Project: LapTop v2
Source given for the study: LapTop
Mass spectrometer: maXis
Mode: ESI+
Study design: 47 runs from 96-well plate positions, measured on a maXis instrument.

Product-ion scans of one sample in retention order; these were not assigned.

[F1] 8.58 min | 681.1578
119.106[32] 185.173[37] 214.200[32] 217.173[28] 267.174[60] 267.214[33] 357.278[30] 365.205[71] 401.316[68] 623.838[28] 625.881[28] 648.066[29] 660.516[30] 676.802[38] 677.595[84] 677.648[49] 678.094[79] 678.597[81] 678.816[28] 679.089[67] 679.495[33] 679.620[100]

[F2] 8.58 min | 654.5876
115.134[96] 173.190[100] 185.175[26] 214.197[60] 227.000[19] 227.179[21] 231.242[46] 243.229[39] 369.345[19] 371.320[48] 401.309[66] 427.399[33] 429.360[61] 485.443[23] 487.422[27] 619.069[21] 651.645[48] 652.562[21] 652.591[25] 652.668[25] 652.875[27] 653.060[23]

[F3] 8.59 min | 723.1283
90.999[7] 227.000[17] 244.006[7] 397.359[9] 645.717[7] 669.603[19] 670.102[26] 670.607[25] 671.113[13] 684.782[8] 685.576[100] 686.579[28] 691.611[8] 697.563[8] 698.279[8] 698.999[7] 703.596[7] 719.633[20] 719.709[9] 720.638[11] 721.070[7] 721.123[8]

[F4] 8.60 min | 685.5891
142.976[35] 205.188[31] 227.019[43] 232.979[31] 271.195[32] 339.289[33] 351.328[31] 357.366[30] 383.318[34] 399.332[31] 401.345[100] 402.095[32] 403.360[58] 429.384[39] 445.388[35] 502.493[33] 615.590[33] 619.619[34] 654.660[33] 682.638[42] 682.673[39] 683.701[40]

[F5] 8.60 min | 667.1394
173.204[77] 227.017[81] 664.637[100]

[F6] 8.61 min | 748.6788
227.017[43] 294.290[20] 410.360[24] 619.606[19] 668.649[28] 669.655[100] 670.154[94] 670.649[34] 678.131[23] 681.968[18] 709.586[43] 710.741[19] 711.561[20] 723.695[27] 724.250[22] 727.668[19] 732.790[21] 737.185[23] 745.208[29] 745.732[40] 746.193[24] 746.729[35]

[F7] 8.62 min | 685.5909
215.144[4] 227.001[9] 252.281[5] 343.302[6] 399.306[4] 401.317[18] 402.322[13] 403.347[7] 404.379[5] 405.329[5] 429.352[7] 429.408[6] 444.426[4] 523.451[4] 595.527[4] 630.581[4] 654.582[5] 655.088[7] 662.736[6] 682.709[4] 683.615[10] 685.586[100]

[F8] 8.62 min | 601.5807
130.015[13] 133.133[7] 202.949[6] 213.174[7] 217.168[9] 227.005[7] 266.021[7] 279.225[6] 280.722[6] 315.243[8] 317.241[100] 318.242[18] 318.269[7] 319.260[7] 331.294[6] 343.290[9] 348.295[6] 352.901[6] 405.255[6] 563.980[6] 599.526[7] 601.579[17]

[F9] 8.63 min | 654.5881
115.139[20] 173.192[36] 185.182[15] 214.203[22] 227.001[24] 231.242[34] 243.228[17] 311.285[17] 329.292[18] 369.341[18] 371.325[28] 387.361[17] 401.315[92] 402.326[24] 427.399[15] 445.405[28] 487.433[27] 505.454[17] 545.468[15] 651.613[22] 651.654[17] 654.585[100]

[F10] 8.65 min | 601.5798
158.993[6] 159.070[6] 191.048[5] 232.957[6] 233.148[5] 263.195[5] 266.004[6] 275.165[5] 291.240[5] 298.197[5] 311.241[9] 311.304[5] 315.207[7] 317.219[100] 318.218[25] 320.882[5] 346.253[5] 346.279[5] 366.241[5] 477.294[5] 599.521[7] 599.575[12]

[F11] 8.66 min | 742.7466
122.117[14] 130.006[26] 158.988[17] 194.100[15] 226.986[15] 228.177[15] 250.290[14] 262.291[100] 263.296[25] 265.999[49] 267.013[17] 431.331[17] 463.333[18] 487.375[17] 544.584[29] 545.592[15] 546.599[20] 562.598[26] 650.012[15] 670.569[15] 739.602[22] 739.673[16]

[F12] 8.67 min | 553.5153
73.904[4] 94.015[5] 105.033[5] 142.962[9] 147.146[4] 199.811[5] 226.888[6] 263.243[9] 264.233[5] 297.320[5] 313.233[100] 314.238[13] 314.277[4] 315.229[9] 315.368[5] 317.856[6] 384.352[5] 385.259[5] 511.380[5] 519.792[5] 551.472[6] 551.718[6]

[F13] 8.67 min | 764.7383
123.139[38] 142.107[43] 184.923[41] 193.193[46] 217.117[42] 226.989[100] 242.100[41] 258.239[47] 302.278[47] 345.257[60] 348.338[56] 351.265[38] 487.433[55] 501.423[49] 512.239[41] 662.857[44] 713.003[43] 747.279[41] 761.680[41] 762.139[47] 762.477[40] 763.129[58]

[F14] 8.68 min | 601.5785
107.108[9] 130.009[10] 130.036[11] 199.170[10] 217.228[8] 220.134[8] 235.168[10] 291.210[9] 307.229[8] 315.220[18] 315.266[8] 316.209[10] 317.222[100] 318.219[41] 319.222[16] 321.296[13] 332.021[9] 347.282[9] 431.331[9] 513.473[9] 599.527[14] 599.585[9]

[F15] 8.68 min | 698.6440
158.990[20] 199.184[15] 226.989[49] 362.981[14] 430.986[22] 443.324[14] 498.979[16] 608.687[16] 617.980[13] 631.544[15] 669.580[100] 670.077[83] 670.577[16] 676.882[13] 687.582[14] 695.485[14] 695.623[17] 696.594[18] 696.645[16] 696.917[13] 697.005[13] 697.085[30]

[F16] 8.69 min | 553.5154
125.964[6] 158.998[5] 160.091[6] 173.848[5] 184.059[5] 191.069[6] 250.292[6] 252.252[7] 263.247[7] 301.258[6] 311.688[6] 311.892[5] 312.238[10] 313.238[100] 314.244[24] 315.241[11] 377.374[6] 438.265[5] 443.484[5] 457.165[6] 489.487[6] 550.724[11]

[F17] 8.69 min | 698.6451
107.104[11] 158.990[28] 226.993[30] 362.993[22] 415.276[13] 417.298[36] 429.339[13] 430.986[15] 443.425[13] 561.525[16] 618.344[13] 629.552[11] 633.581[12] 669.588[100] 670.085[34] 671.098[13] 674.006[11] 679.278[12] 679.817[11] 695.594[15] 695.642[16] 696.603[16]

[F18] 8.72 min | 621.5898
113.081[8] 142.110[9] 146.101[9] 154.132[10] 164.958[9] 165.137[8] 181.983[10] 227.006[10] 281.048[8] 297.978[11] 433.441[13] 501.856[10] 531.534[8] 549.485[10] 556.828[9] 600.530[11] 606.006[10] 618.583[19] 618.850[9] 618.899[11] 619.582[36] 621.585[100]

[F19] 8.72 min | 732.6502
227.003[17] 239.182[7] 266.021[12] 417.317[11] 431.003[15] 501.375[7] 532.520[7] 626.422[7] 696.954[9] 697.624[10] 698.124[13] 698.638[100] 698.711[7] 699.145[83] 699.643[43] 700.146[20] 700.227[7] 702.578[8] 729.683[11] 730.140[9] 730.692[12] 732.659[21]

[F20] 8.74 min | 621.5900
102.108[22] 111.099[20] 125.088[25] 130.017[23] 153.124[32] 157.010[22] 164.953[35] 165.945[20] 211.135[55] 212.148[22] 217.121[23] 241.177[22] 241.242[23] 255.205[22] 266.005[31] 277.231[21] 343.301[20] 369.268[24] 433.432[21] 433.443[31] 600.848[20] 619.576[100]

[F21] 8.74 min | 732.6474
159.007[4] 226.994[9] 353.225[6] 363.004[6] 411.446[4] 644.555[9] 693.651[4] 698.627[100] 699.123[73] 699.234[7] 699.626[50] 700.135[9] 700.634[10] 716.158[5] 729.151[8] 729.677[10] 729.787[6] 730.118[6] 730.604[6] 730.691[7] 731.110[8] 732.642[6]

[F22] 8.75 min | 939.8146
79.045[41] 145.075[41] 216.963[46] 226.996[100] 232.954[56] 362.995[51] 497.402[63] 498.425[49] 506.363[39] 571.881[47] 601.568[39] 643.559[76] 647.532[39] 661.516[38] 673.617[46] 683.493[87] 684.501[65] 699.121[56] 764.698[52] 794.258[43] 935.880[46] 936.840[40]

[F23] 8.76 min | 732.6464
158.995[3] 226.997[4] 266.009[5] 475.394[2] 481.440[2] 578.089[2] 697.602[3] 698.611[100] 698.778[4] 699.113[84] 699.243[3] 699.619[44] 700.120[14] 700.611[9] 708.227[3] 729.640[3] 730.595[2] 731.082[2]

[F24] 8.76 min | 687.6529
115.129[37] 173.185[70] 174.183[16] 185.163[28] 214.197[37] 226.993[16] 231.239[29] 233.218[25] 271.974[23] 347.282[19] 429.360[38] 548.438[16] 600.214[17] 620.640[16] 683.586[17] 684.081[50] 684.415[16] 684.604[32] 685.087[46] 685.557[100] 685.625[56] 685.750[19]

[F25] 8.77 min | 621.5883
105.090[34] 159.007[41] 164.950[100] 195.139[71] 221.112[37] 226.167[34] 316.235[34] 327.268[36] 363.014[35] 483.453[35] 494.411[42] 502.366[39] 508.424[38] 545.504[34] 550.433[41] 572.637[34] 579.476[41] 581.469[37] 589.534[34] 618.182[37] 618.865[41] 619.563[74]

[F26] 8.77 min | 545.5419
95.099[13] 120.151[11] 130.006[14] 217.112[13] 233.156[100] 234.158[27] 235.168[13] 236.165[12] 241.751[12] 251.715[13] 261.207[10] 261.233[11] 263.207[43] 270.284[20] 270.330[12] 291.236[12] 292.363[11] 321.006[10] 386.857[10] 511.918[11] 522.401[10] 543.508[15]

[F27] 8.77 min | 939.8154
106.101[41] 149.128[43] 158.992[63] 163.151[58] 164.944[67] 226.991[100] 253.187[46] 289.145[43] 313.348[43] 347.160[89] 392.167[48] 430.993[47] 555.418[44] 644.604[44] 683.470[85] 698.605[77] 699.104[57] 699.601[57] 699.650[65] 700.085[70] 778.715[45] 938.270[43]

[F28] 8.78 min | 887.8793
198.013[51] 204.948[50] 226.991[66] 234.954[50] 247.061[59] 266.002[52] 291.239[59] 365.215[71] 459.099[53] 629.506[58] 631.543[71] 659.635[53] 691.090[50] 803.695[60] 807.412[50] 831.743[50] 839.371[58] 863.866[53] 883.730[69] 883.806[70] 884.799[73] 885.775[100]

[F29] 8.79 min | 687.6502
116.133[16] 173.186[100] 185.170[31] 214.196[46] 231.238[56] 243.214[31] 271.975[17] 272.247[18] 289.288[16] 370.337[20] 371.307[22] 372.299[16] 401.292[20] 427.374[16] 429.361[16] 547.486[16] 663.927[16] 684.088[46] 684.590[50] 685.083[28] 685.562[67] 685.607[50]

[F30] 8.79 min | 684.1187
115.134[24] 164.947[23] 173.184[100] 175.172[22] 185.173[30] 214.194[43] 231.237[38] 271.969[24] 272.249[41] 272.754[33] 369.331[30] 401.299[46] 401.340[26] 427.373[26] 429.352[27] 543.483[53] 545.519[33] 660.579[30] 681.142[26] 681.591[28] 682.111[29] 682.234[41]
